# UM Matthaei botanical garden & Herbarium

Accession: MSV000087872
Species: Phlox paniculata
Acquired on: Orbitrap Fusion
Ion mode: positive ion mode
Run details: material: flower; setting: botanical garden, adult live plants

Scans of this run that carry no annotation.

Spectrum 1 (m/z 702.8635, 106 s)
m/z=90.977 h=8
m/z=158.964 h=16
m/z=226.952 h=100
m/z=294.939 h=6
m/z=362.927 h=19
m/z=430.914 h=5

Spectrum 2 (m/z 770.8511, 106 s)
m/z=90.977 h=9
m/z=158.964 h=15
m/z=226.952 h=100
m/z=294.939 h=7
m/z=362.927 h=29
m/z=430.913 h=11

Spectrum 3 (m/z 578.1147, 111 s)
m/z=95.105 h=4
m/z=126.165 h=4
m/z=139.900 h=5
m/z=166.194 h=4
m/z=199.976 h=7
m/z=233.982 h=9
m/z=250.984 h=22
m/z=254.008 h=5
m/z=275.993 h=7
m/z=296.019 h=100
m/z=296.912 h=5
m/z=297.027 h=5
m/z=324.015 h=9
m/z=398.053 h=11
m/z=458.072 h=12
m/z=524.276 h=6

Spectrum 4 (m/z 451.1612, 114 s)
m/z=104.107 h=6
m/z=136.062 h=18
m/z=184.064 h=100
m/z=268.104 h=19

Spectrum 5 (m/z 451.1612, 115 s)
m/z=104.108 h=6
m/z=136.062 h=18
m/z=184.064 h=100
m/z=268.104 h=17

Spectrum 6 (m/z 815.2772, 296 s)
m/z=56.948 h=5
m/z=82.926 h=9
m/z=108.998 h=6
m/z=227.775 h=6
m/z=271.293 h=12
m/z=431.150 h=35
m/z=449.161 h=10
m/z=473.161 h=22
m/z=491.171 h=100
m/z=746.400 h=8

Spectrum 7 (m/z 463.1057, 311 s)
m/z=151.039 h=10
m/z=201.055 h=2
m/z=207.099 h=3
m/z=229.050 h=40
m/z=230.058 h=17
m/z=243.065 h=3
m/z=271.060 h=21
m/z=272.068 h=8
m/z=287.055 h=47
m/z=297.039 h=14
m/z=313.071 h=4
m/z=315.050 h=2
m/z=339.050 h=8
m/z=403.081 h=4
m/z=421.092 h=100
m/z=463.103 h=83

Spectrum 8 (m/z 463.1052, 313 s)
m/z=82.931 h=2
m/z=151.039 h=4
m/z=163.073 h=3
m/z=177.088 h=2
m/z=207.099 h=8
m/z=229.050 h=22
m/z=230.058 h=8
m/z=243.067 h=3
m/z=253.140 h=2
m/z=269.137 h=2
m/z=271.060 h=13
m/z=272.068 h=7
m/z=287.055 h=100
m/z=297.039 h=9
m/z=313.070 h=3
m/z=339.052 h=4
m/z=403.084 h=3
m/z=421.036 h=3
m/z=421.092 h=67
m/z=463.102 h=63

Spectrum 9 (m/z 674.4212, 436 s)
m/z=201.093 h=15
m/z=202.101 h=4
m/z=245.083 h=100
m/z=246.091 h=14

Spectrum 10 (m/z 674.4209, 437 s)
m/z=201.094 h=15
m/z=202.101 h=3
m/z=245.083 h=100
m/z=246.091 h=16
m/z=371.902 h=2

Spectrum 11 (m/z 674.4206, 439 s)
m/z=201.093 h=12
m/z=202.101 h=2
m/z=245.083 h=100
m/z=246.091 h=14

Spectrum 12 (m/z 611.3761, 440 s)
m/z=91.909 h=3
m/z=205.138 h=3
m/z=347.182 h=23
m/z=356.073 h=6
m/z=433.254 h=25
m/z=465.280 h=4
m/z=493.275 h=39
m/z=579.348 h=9
m/z=611.373 h=100
